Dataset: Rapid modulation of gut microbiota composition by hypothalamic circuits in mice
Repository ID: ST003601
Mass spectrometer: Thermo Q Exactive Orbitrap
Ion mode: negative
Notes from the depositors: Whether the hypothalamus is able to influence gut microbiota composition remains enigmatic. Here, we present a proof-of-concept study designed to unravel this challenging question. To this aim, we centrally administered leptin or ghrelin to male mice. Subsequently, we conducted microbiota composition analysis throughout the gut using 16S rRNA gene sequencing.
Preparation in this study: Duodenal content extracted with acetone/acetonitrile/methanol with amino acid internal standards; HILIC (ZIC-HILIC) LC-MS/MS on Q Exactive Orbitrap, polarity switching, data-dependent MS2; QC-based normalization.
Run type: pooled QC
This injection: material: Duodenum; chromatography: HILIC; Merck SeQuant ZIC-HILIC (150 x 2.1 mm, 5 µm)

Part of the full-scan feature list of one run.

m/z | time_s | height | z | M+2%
134.0009 | 707 | 4.6e4 | - | -
484.9987 | 710 | 5.5e5 | - | -
391.0161 | 710 | 4.0e5 | - | -
90.9815 | 710 | 3.7e5 | - | -
127.0526 | 710 | 3.3e5 | - | -
177.0347 | 710 | 1.8e5 | - | -
199.9700 | 714 | 4.0e5 | - | -
261.0225 | 714 | 8.2e4 | - | -
129.9770 | 717 | 8.2e5 | - | -
108.0436 | 720 | 8.6e5 | - | -
113.0370 | 720 | 8.5e5 | - | -
193.0361 | 720 | 4.6e5 | - | -
164.0399 | 720 | 3.4e5 | - | -
114.0209 | 720 | 3.4e5 | - | -
86.0001 | 720 | 2.8e5 | - | -
226.0394 | 720 | 2.7e5 | - | -
240.0104 | 720 | 2.2e5 | - | -
176.0307 | 720 | 1.6e5 | - | -
358.1734 | 720 | 1.1e5 | - | -
91.0198 | 720 | 8.4e4 | - | -
331.1624 | 720 | 7.8e4 | - | -
78.9590 | 720 | 6.0e4 | - | -
234.0556 | 723 | 4.9e5 | - | -
135.0311 | 723 | 4.8e5 | - | -
217.0834 | 723 | 4.4e5 | - | -
201.0888 | 723 | 3.6e5 | - | -
238.9941 | 723 | 2.2e5 | - | -
308.0988 | 723 | 7.4e4 | - | -
165.0315 | 723 | 3.1e4 | - | -
164.0477 | 723 | 3.0e4 | - | -
150.0414 | 723 | 2.8e4 | - | -
115.0050 | 726 | 8.3e5 | 1 | -
200.0184 | 726 | 4.3e5 | - | -
131.0363 | 726 | 4.2e5 | - | -
91.0275 | 726 | 3.8e5 | - | -
299.0054 | 726 | 2.2e5 | - | -
275.0881 | 726 | 1.1e5 | - | -
287.0493 | 726 | 9.7e4 | - | -
345.1779 | 726 | 9.7e4 | - | -
185.0230 | 726 | 5.6e4 | - | -
306.9810 | 726 | 4.2e4 | - | -
118.0061 | 726 | 4.1e4 | - | -
68.9958 | 730 | 4.4e5 | - | -
207.0450 | 730 | 4.4e5 | - | -
505.2250 | 730 | 2.7e5 | - | -
246.1094 | 730 | 2.3e5 | - | -
221.9999 | 730 | 1.9e5 | - | -
217.0082 | 730 | 1.0e5 | - | -
432.2099 | 730 | 7.3e4 | - | -
302.1357 | 730 | 6.0e4 | - | -
117.0206 | 733 | 8.3e5 | - | -
219.0150 | 733 | 8.0e5 | - | -
209.0673 | 733 | 7.6e5 | - | -
399.2754 | 733 | 6.0e5 | - | -
116.0730 | 733 | 4.2e5 | - | -
173.0100 | 733 | 2.6e5 | - | -
201.1252 | 733 | 2.2e5 | - | -
145.0518 | 733 | 2.2e5 | - | -
197.0674 | 733 | 2.1e5 | - | -
347.1574 | 733 | 2.1e5 | - | -
134.0485 | 733 | 2.0e5 | - | -
129.0207 | 733 | 1.8e5 | - | -
119.0362 | 733 | 1.6e5 | - | -
137.1057 | 733 | 1.6e5 | - | -
566.2776 | 733 | 1.6e5 | - | -
88.0412 | 733 | 1.5e5 | - | -
137.0370 | 733 | 1.3e5 | - | -
142.9998 | 733 | 1.3e5 | - | -
143.0361 | 733 | 1.3e5 | - | -
154.0158 | 733 | 1.2e5 | - | -
177.0414 | 733 | 1.1e5 | - | -
120.0580 | 733 | 1.1e5 | - | -
136.0528 | 733 | 1.0e5 | - | -
137.0256 | 733 | 1.0e5 | - | -
147.0311 | 733 | 9.9e4 | - | -
333.0594 | 733 | 9.6e4 | - | -
279.2330 | 733 | 7.9e4 | - | -
223.0466 | 733 | 7.4e4 | - | -
289.9868 | 733 | 7.4e4 | - | -
303.2328 | 733 | 7.2e4 | - | -
159.0786 | 733 | 6.6e4 | - | -
115.0161 | 733 | 6.2e4 | - | -
138.0321 | 733 | 6.2e4 | - | -
129.0319 | 733 | 5.2e4 | - | -
81.9786 | 733 | 4.8e4 | - | -
159.0674 | 733 | 4.7e4 | - | -
73.0296 | 733 | 4.4e4 | - | -
142.9978 | 733 | 4.3e4 | - | -
85.0299 | 733 | 3.8e4 | - | -
188.9338 | 733 | 3.2e4 | - | -
148.0450 | 736 | 6.3e5 | - | -
164.0727 | 736 | 5.6e5 | - | -
216.0994 | 736 | 5.1e5 | - | -
123.0628 | 736 | 2.6e5 | - | -
187.1095 | 736 | 1.8e5 | - | -
248.9604 | 736 | 1.6e5 | - | -
239.0777 | 736 | 1.4e5 | - | -
229.0123 | 736 | 1.3e5 | - | -
374.1682 | 736 | 1.0e5 | - | -
116.0367 | 736 | 6.9e4 | - | -
